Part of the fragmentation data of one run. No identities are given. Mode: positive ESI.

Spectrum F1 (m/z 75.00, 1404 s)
mz: [51.0233, 52.0325, 52.9996, 53.0359, 56.0502, 57.0574, 58.0685, 59.0483, 59.0609, 59.8624, 60.0444, 60.0811, 61.0107, 61.0472, 65.0385, 69.0465, 70.0628, 71.0741, 72.0798]
ab: [0.06, 0.06, 0.09, 0.11, 0.13, 0.03, 0.15, 0.10, 0.05, 0.10, 1.00, 0.03, 0.03, 0.17, 0.18, 0.09, 0.31, 0.07, 0.33]

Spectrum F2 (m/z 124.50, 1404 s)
mz: [59.0508, 60.0451, 65.0393, 66.0462, 67.0561, 69.0340, 72.0797, 73.0646, 77.0417, 79.0540, 81.0664, 85.0640, 86.0620, 89.0656, 91.0517, 92.0561, 93.0585, 100.0757, 106.0665, 107.0687, 108.0801, 109.0091, 111.0941, 114.0910, 120.0838, 121.0863, 122.0619, 122.0969]
ab: [0.23, 0.39, 0.38, 0.30, 0.17, 0.18, 0.68, 0.32, 0.44, 0.26, 0.52, 0.15, 0.15, 0.20, 0.25, 0.33, 0.41, 0.37, 0.27, 0.30, 0.33, 0.25, 0.22, 0.74, 0.75, 0.73, 0.17, 1.00]

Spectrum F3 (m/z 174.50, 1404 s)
mz: [59.0475, 102.0901, 107.0706, 109.0686, 119.0867, 123.1205, 130.0638, 132.0794, 133.0996, 135.0352, 135.1107, 142.9911, 149.0231, 150.0302, 152.1432, 156.0798, 158.0982, 158.1539, 159.1602, 161.0560, 161.1277, 162.1331, 163.0406, 163.1525, 165.1463, 169.0823, 170.0809, 171.0824]
ab: [0.14, 0.25, 0.17, 0.30, 0.16, 0.18, 0.38, 0.14, 0.22, 0.19, 0.19, 0.22, 0.33, 0.15, 0.36, 0.34, 0.26, 1.00, 0.16, 0.21, 0.42, 0.37, 0.21, 0.26, 0.21, 0.27, 0.16, 0.22]

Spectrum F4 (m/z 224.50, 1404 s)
mz: [67.0513, 79.0514, 81.0685, 83.0846, 87.0412, 95.0842, 105.0699, 107.0819, 121.0993, 123.1149, 135.0818, 135.1202, 137.1439, 149.0222, 149.0926, 149.1305, 158.0254, 161.1298, 163.1081, 177.0481, 179.1439, 181.1302, 184.1131, 189.1665, 195.1318, 205.1616, 207.1663, 215.1773]
ab: [0.45, 0.36, 0.68, 0.22, 0.29, 0.33, 0.21, 0.28, 0.64, 0.23, 0.24, 0.48, 0.32, 1.00, 0.41, 0.33, 0.26, 0.43, 0.35, 0.36, 0.36, 0.36, 0.28, 0.33, 0.43, 0.49, 0.88, 0.80]

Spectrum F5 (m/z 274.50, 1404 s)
mz: [67.0544, 79.0525, 81.0686, 93.0667, 95.0846, 101.0566, 109.1011, 119.0862, 121.1058, 135.1202, 137.1347, 147.1183, 149.0207, 149.1329, 150.0286, 161.1312, 163.1128, 167.1049, 177.1308, 205.1935, 209.1592, 245.2302, 251.1951, 252.2033, 261.2198, 262.2387, 263.2449, 271.2823]
ab: [0.26, 0.06, 0.14, 0.16, 0.19, 0.07, 0.08, 0.10, 0.22, 0.15, 0.08, 0.12, 1.00, 0.18, 0.15, 0.06, 0.15, 0.06, 0.06, 0.17, 0.10, 0.07, 0.57, 0.11, 0.15, 0.19, 0.12, 0.12]

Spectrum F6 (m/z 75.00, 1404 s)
mz: [52.0315, 53.0391, 56.0516, 58.0279, 59.0590, 60.0449, 60.0790, 61.0350, 69.0466, 72.0839]
ab: [0.03, 0.04, 0.06, 0.03, 0.56, 1.00, 0.03, 0.09, 0.13, 0.21]

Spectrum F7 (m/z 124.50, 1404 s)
mz: [51.0224, 55.0521, 57.0659, 58.0295, 60.0452, 65.0379, 70.0652, 72.0819, 73.0668, 77.0379, 78.0336, 82.0626, 93.0561, 93.0716, 100.0777, 102.0899, 104.0555, 106.0672, 107.0699, 108.0489, 108.0797, 109.0109, 109.0745, 110.0627, 120.0528, 120.0844, 121.0856, 122.0949]
ab: [0.16, 0.10, 0.08, 0.08, 0.19, 0.33, 0.09, 0.52, 0.49, 0.26, 0.21, 0.07, 0.39, 0.07, 0.24, 0.11, 0.15, 0.44, 0.08, 0.15, 0.40, 0.31, 0.11, 0.31, 0.08, 0.24, 0.40, 1.00]

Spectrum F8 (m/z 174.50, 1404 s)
mz: [67.0514, 73.0637, 77.0390, 81.0690, 91.0527, 93.0679, 102.0910, 115.0524, 119.0849, 130.0634, 135.1140, 136.1138, 137.1262, 146.0970, 149.0232, 152.1417, 156.0764, 157.0770, 158.0928, 158.1517, 159.1539, 161.1315, 162.1311, 163.0420, 164.1380, 169.0750, 170.1001, 172.1036]
ab: [0.06, 0.08, 0.10, 0.07, 0.15, 0.11, 0.08, 0.12, 0.06, 0.07, 0.12, 0.07, 0.17, 0.09, 0.07, 0.08, 0.17, 0.09, 0.41, 1.00, 0.26, 0.31, 0.10, 0.11, 0.13, 0.08, 0.08, 0.12]

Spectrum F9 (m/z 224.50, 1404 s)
mz: [67.0536, 79.0524, 81.0695, 91.0495, 95.0857, 121.1016, 131.0858, 133.0944, 135.1165, 137.1321, 149.0216, 149.0899, 149.1364, 151.1055, 161.1333, 163.1104, 179.1383, 187.1465, 189.1514, 193.1313, 195.1364, 203.1071, 203.1373, 205.1543, 206.0744, 207.1796, 215.1759, 221.1329]
ab: [0.31, 0.18, 0.65, 0.23, 0.22, 0.26, 0.14, 0.67, 0.21, 0.28, 0.32, 0.15, 0.19, 0.20, 0.36, 0.41, 0.16, 0.16, 0.22, 0.17, 0.22, 0.23, 0.17, 1.00, 0.17, 0.14, 0.18, 0.53]

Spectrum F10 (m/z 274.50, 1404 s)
mz: [55.0538, 57.0676, 67.0542, 68.0601, 69.0657, 81.0708, 93.0720, 95.0854, 109.1061, 121.0256, 121.0989, 123.1166, 131.0858, 133.0991, 135.1140, 137.1340, 145.1019, 149.0244, 177.1244, 181.1210, 191.1620, 195.1442, 215.1856, 231.1777, 233.1999, 251.2012, 252.2078, 259.2014]
ab: [0.08, 0.03, 0.35, 0.07, 0.07, 0.25, 0.03, 0.39, 0.08, 0.04, 0.30, 0.09, 0.06, 0.12, 0.23, 0.06, 0.06, 1.00, 0.14, 0.22, 0.11, 0.19, 0.18, 0.08, 0.18, 0.70, 0.23, 0.17]

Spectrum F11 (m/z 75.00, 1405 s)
mz: [50.0132, 51.0249, 52.0336, 53.0357, 59.0494, 60.0431, 61.0366, 63.9972, 65.0366, 67.0526, 69.0428, 70.0623, 72.0778]
ab: [0.08, 0.04, 0.02, 0.04, 0.40, 1.00, 0.06, 0.10, 0.08, 0.03, 0.04, 0.07, 0.10]

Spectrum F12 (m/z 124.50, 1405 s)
mz: [53.0374, 57.0627, 59.0490, 60.0449, 65.0384, 66.0481, 67.0416, 68.9808, 72.0784, 73.0637, 77.0389, 78.0387, 79.0424, 80.0471, 89.0610, 91.0559, 93.0585, 94.0617, 105.0737, 106.0662, 107.0752, 108.0807, 109.0126, 109.0779, 114.0959, 115.0525, 120.0786, 122.0979]
ab: [0.18, 0.19, 0.19, 0.58, 0.50, 0.15, 0.33, 0.21, 0.34, 0.85, 0.58, 0.16, 0.44, 0.17, 0.18, 0.18, 0.84, 0.24, 0.51, 0.32, 0.42, 0.58, 0.36, 0.26, 0.70, 0.27, 0.27, 1.00]

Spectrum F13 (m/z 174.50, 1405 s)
mz: [67.0532, 81.0666, 89.0581, 91.0545, 93.0704, 96.0811, 102.0898, 107.0853, 121.1012, 130.0641, 133.1013, 135.1141, 141.0636, 149.0157, 152.1481, 157.0772, 158.0939, 158.1520, 159.1602, 161.0991, 161.1327, 163.1436, 164.1426, 167.0685, 168.0831, 171.0992, 171.1509, 172.1033]
ab: [0.07, 0.08, 0.08, 0.09, 0.23, 0.09, 0.14, 0.14, 0.20, 0.12, 0.08, 0.16, 0.10, 0.15, 0.07, 0.09, 0.18, 1.00, 0.07, 0.11, 0.34, 0.14, 0.17, 0.12, 0.14, 0.07, 0.07, 0.19]

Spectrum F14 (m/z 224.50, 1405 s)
mz: [67.0540, 81.0695, 91.0553, 95.0847, 107.0867, 109.0983, 119.0849, 121.0996, 123.1157, 133.0972, 135.1159, 137.1320, 140.9977, 145.0993, 149.0233, 149.1358, 155.0695, 158.1524, 161.1278, 163.1093, 163.1544, 175.1480, 177.0483, 191.1758, 205.1558, 207.1745, 217.1167, 221.1122]
ab: [0.34, 0.18, 0.39, 0.48, 0.25, 0.47, 0.54, 0.49, 0.63, 0.38, 0.67, 0.38, 0.39, 0.29, 0.75, 0.30, 0.77, 0.21, 0.41, 0.21, 0.31, 0.22, 0.22, 0.45, 1.00, 0.47, 0.54, 0.24]

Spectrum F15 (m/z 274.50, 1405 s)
mz: [57.0676, 67.0531, 81.0704, 95.0856, 107.0853, 111.1180, 121.1121, 123.1190, 135.1202, 145.1014, 147.1163, 149.0227, 149.1013, 150.0284, 163.1124, 173.1391, 195.1419, 201.0516, 205.2038, 209.1553, 215.1761, 225.1856, 233.2158, 251.1983, 252.2062, 263.2426, 264.2186, 269.1863]
ab: [0.11, 0.31, 0.34, 0.16, 0.10, 0.09, 0.07, 0.11, 0.12, 0.10, 0.07, 1.00, 0.07, 0.13, 0.12, 0.13, 0.11, 0.11, 0.09, 0.09, 0.15, 0.09, 0.09, 0.55, 0.21, 0.26, 0.13, 0.13]

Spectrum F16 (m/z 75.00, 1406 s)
mz: [51.0175, 55.0538, 56.0474, 58.0257, 58.0635, 59.0603, 60.0422, 61.0413, 65.0397, 69.0383, 70.0658, 72.0442, 72.0785]
ab: [0.03, 0.04, 0.04, 0.11, 0.04, 0.46, 1.00, 0.09, 0.10, 0.14, 0.04, 0.04, 0.21]

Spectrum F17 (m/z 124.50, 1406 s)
mz: [56.0444, 58.0674, 59.0477, 60.0457, 65.0372, 67.0383, 72.0790, 73.0626, 77.0382, 78.0339, 80.0504, 86.0673, 91.0531, 92.0500, 93.0577, 94.0644, 95.0367, 100.0800, 103.0546, 106.0633, 107.0693, 108.0849, 109.0071, 109.0827, 114.0730, 117.0989, 121.0867, 122.0954]
ab: [0.12, 0.14, 0.14, 0.30, 0.50, 0.38, 0.59, 0.57, 0.50, 0.18, 0.19, 0.14, 0.15, 0.22, 0.32, 0.20, 0.13, 0.23, 0.21, 0.24, 0.61, 0.38, 0.35, 0.59, 0.22, 0.17, 0.34, 1.00]

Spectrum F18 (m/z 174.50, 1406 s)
mz: [55.0507, 81.0674, 82.0643, 91.0528, 93.0694, 95.0820, 102.0924, 119.0724, 119.0887, 123.0783, 134.0917, 135.1183, 149.0163, 149.1117, 152.1443, 153.0834, 156.0851, 157.0843, 158.0931, 158.1536, 159.1513, 161.1278, 163.1245, 167.0813, 170.0962, 171.0974, 172.1044, 172.1659]
ab: [0.07, 0.06, 0.08, 0.06, 0.13, 0.06, 0.15, 0.05, 0.05, 0.05, 0.14, 0.07, 0.16, 0.06, 0.12, 0.06, 0.08, 0.14, 0.10, 1.00, 0.08, 0.06, 0.13, 0.06, 0.10, 0.14, 0.13, 0.06]

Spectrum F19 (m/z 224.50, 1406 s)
mz: [67.0528, 77.0377, 79.0567, 81.0688, 91.0566, 99.0794, 109.0997, 111.0466, 111.0846, 119.0835, 121.1024, 131.0845, 133.1037, 135.1174, 136.1255, 137.1324, 149.0215, 158.1527, 159.1210, 161.1303, 163.1137, 163.1490, 177.1630, 189.1660, 207.1484, 209.1247, 219.1781, 220.1840]
ab: [0.58, 0.19, 0.39, 0.74, 0.31, 0.49, 0.45, 0.23, 0.34, 0.83, 0.30, 1.00, 0.50, 0.25, 0.38, 0.64, 0.80, 0.21, 0.41, 0.21, 0.42, 0.55, 0.43, 0.30, 0.31, 0.31, 0.48, 0.48]

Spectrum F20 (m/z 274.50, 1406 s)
mz: [67.0547, 81.0673, 83.0443, 93.0720, 95.0825, 99.0832, 109.1012, 121.1022, 125.0982, 131.0899, 133.0976, 135.1146, 136.1173, 137.1295, 149.0223, 149.0944, 149.1276, 161.1314, 163.1526, 165.1271, 187.1456, 195.1425, 197.1480, 205.0857, 233.1899, 251.2045, 263.2301]
ab: [0.19, 0.23, 0.02, 0.07, 0.09, 0.05, 0.02, 0.04, 0.03, 0.05, 0.03, 0.12, 0.06, 0.11, 1.00, 0.03, 0.20, 0.06, 0.06, 0.14, 0.03, 0.17, 0.03, 0.05, 0.04, 0.34, 0.12]

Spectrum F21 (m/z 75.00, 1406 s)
mz: [51.0239, 52.0285, 55.0545, 56.0517, 58.0302, 59.0478, 59.0602, 60.0444, 61.0406, 65.0403, 70.0637, 72.0790]
ab: [0.05, 0.05, 0.04, 0.05, 0.07, 0.32, 0.14, 1.00, 0.19, 0.09, 0.16, 0.03]

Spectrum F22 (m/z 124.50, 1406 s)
mz: [51.0234, 58.0653, 59.0453, 60.0429, 62.9285, 65.0370, 67.0353, 69.0670, 70.0642, 72.0784, 73.0667, 77.0370, 78.0325, 80.0577, 91.0498, 92.0468, 93.0611, 106.0665, 107.0649, 108.0768, 109.0132, 109.0584, 109.0983, 114.0836, 121.0702, 121.0904, 122.0977]
ab: [0.22, 0.24, 0.50, 0.48, 0.11, 0.25, 0.11, 0.11, 0.14, 0.97, 0.68, 0.33, 0.30, 0.18, 0.20, 0.40, 1.00, 0.57, 0.28, 0.83, 0.90, 0.14, 0.07, 0.44, 0.15, 0.08, 0.88]

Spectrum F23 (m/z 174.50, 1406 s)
mz: [59.0469, 67.0554, 69.0717, 73.0655, 77.0377, 91.0573, 95.0849, 102.0927, 105.0681, 113.0654, 119.0894, 130.0871, 149.0256, 149.1255, 151.1240, 155.0924, 158.0984, 158.1559, 159.1032, 159.1571, 161.1363, 162.1297, 163.0425, 163.1212, 165.0921, 170.1032, 171.1444, 172.1168]
ab: [0.04, 0.04, 0.05, 0.07, 0.05, 0.06, 0.06, 0.21, 0.18, 0.09, 0.06, 0.05, 0.11, 0.11, 0.14, 0.11, 0.07, 1.00, 0.11, 0.26, 0.15, 0.15, 0.11, 0.15, 0.07, 0.11, 0.10, 0.11]

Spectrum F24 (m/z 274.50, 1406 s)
mz: [55.0529, 57.0677, 67.0529, 69.0707, 71.0838, 79.0529, 81.0641, 82.0730, 95.0846, 105.0685, 107.0837, 121.1019, 122.1042, 123.1134, 135.1165, 149.0205, 149.0938, 159.1157, 161.1366, 177.1254, 205.0783, 251.1922, 252.2024, 263.2463]
ab: [0.06, 0.03, 0.15, 0.13, 0.04, 0.11, 0.13, 0.05, 0.14, 0.04, 0.17, 0.18, 0.12, 0.04, 0.17, 1.00, 0.05, 0.10, 0.20, 0.04, 0.12, 0.08, 0.21, 0.09]

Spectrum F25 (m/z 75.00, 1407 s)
mz: [53.0369, 55.0557, 59.0475, 59.0609, 60.0441, 61.0426, 65.0380, 67.0527, 69.0439, 70.0642, 72.0447, 72.0819]
ab: [0.26, 0.13, 0.05, 0.22, 1.00, 0.36, 0.10, 0.18, 0.15, 0.17, 0.17, 0.10]

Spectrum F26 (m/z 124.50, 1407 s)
mz: [51.0231, 53.0419, 55.0560, 58.0291, 59.0480, 60.0442, 65.0397, 67.0408, 72.0818, 73.0653, 77.0374, 78.0343, 79.0571, 93.0583, 97.0665, 100.0769, 103.0532, 106.0677, 107.0720, 108.0784, 109.0149, 109.0752, 109.0930, 110.0645, 114.0937, 120.0825, 122.0618, 122.0967]
ab: [0.18, 0.06, 0.06, 0.07, 0.17, 0.32, 0.28, 0.32, 0.31, 0.41, 0.58, 0.15, 0.17, 0.23, 0.08, 0.28, 0.13, 0.18, 0.38, 0.90, 0.34, 0.27, 0.18, 0.18, 0.21, 0.14, 0.17, 1.00]

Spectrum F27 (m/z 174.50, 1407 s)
mz: [55.0571, 57.0707, 59.0490, 65.0378, 69.0694, 93.0552, 95.0857, 107.0701, 109.0835, 115.0586, 120.0886, 121.0993, 128.0630, 130.0686, 132.0806, 135.0977, 145.0952, 149.0280, 152.1427, 156.0813, 157.0875, 158.0970, 158.1556, 159.1612, 161.1028, 161.1287, 170.0976, 172.1032]
ab: [0.10, 0.13, 0.14, 0.08, 0.09, 0.13, 0.06, 0.18, 0.07, 0.09, 0.19, 0.13, 0.07, 0.15, 0.08, 0.13, 0.11, 0.08, 0.15, 0.12, 0.33, 0.17, 1.00, 0.31, 0.06, 0.18, 0.16, 0.30]

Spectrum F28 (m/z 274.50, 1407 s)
mz: [55.0575, 67.0540, 79.0516, 81.0691, 85.0646, 95.0856, 119.0872, 121.0959, 123.1143, 124.1235, 131.0846, 133.1013, 135.1180, 137.1326, 149.0219, 149.0928, 150.0233, 151.1101, 151.1466, 181.1191, 195.1386, 205.0827, 223.1686, 251.2042, 252.2090, 257.3090, 263.2313, 270.2788]
ab: [0.08, 0.15, 0.09, 0.19, 0.04, 0.18, 0.05, 0.15, 0.06, 0.14, 0.14, 0.16, 0.21, 0.10, 1.00, 0.07, 0.14, 0.07, 0.03, 0.15, 0.32, 0.24, 0.04, 0.36, 0.07, 0.18, 0.50, 0.05]

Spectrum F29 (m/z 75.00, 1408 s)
mz: [50.0121, 53.0369, 55.0454, 59.0494, 59.0589, 60.0426, 61.0361, 63.9983, 67.0560, 68.0519, 69.0441, 70.0634, 72.0418, 72.0780]
ab: [0.02, 0.13, 0.05, 0.08, 0.28, 1.00, 0.05, 0.08, 0.05, 0.05, 0.04, 0.21, 0.08, 0.27]

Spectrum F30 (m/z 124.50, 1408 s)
mz: [53.0384, 55.0538, 57.0659, 59.0496, 60.0447, 65.0404, 67.0549, 72.0807, 73.0664, 77.0380, 79.0554, 82.0639, 91.0550, 92.0544, 93.0352, 93.0592, 100.0771, 106.0607, 107.0735, 108.0621, 108.0796, 109.0131, 109.0785, 114.0954, 118.0666, 120.0791, 121.0939, 122.0969]
ab: [0.09, 0.14, 0.12, 0.15, 0.39, 0.13, 0.16, 0.45, 0.19, 0.11, 0.14, 0.15, 0.09, 0.15, 0.06, 0.19, 0.18, 0.18, 0.23, 0.10, 0.17, 0.15, 0.15, 0.10, 0.19, 0.11, 0.37, 1.00]

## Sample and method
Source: Homo sapiens
MS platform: TripleTOF 5600+
Clinical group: NASH with hepatocellular carcinoma
Method: SWATH positive mode
Material: serum
Title: Metabolomics and Lipidomics Screening Reveal Reprogrammed Signaling Pathways toward Cancer Development in Non-Alcoholic Steatohepatitis
Tags: NASH, HCC, Cancer, Metabolomics
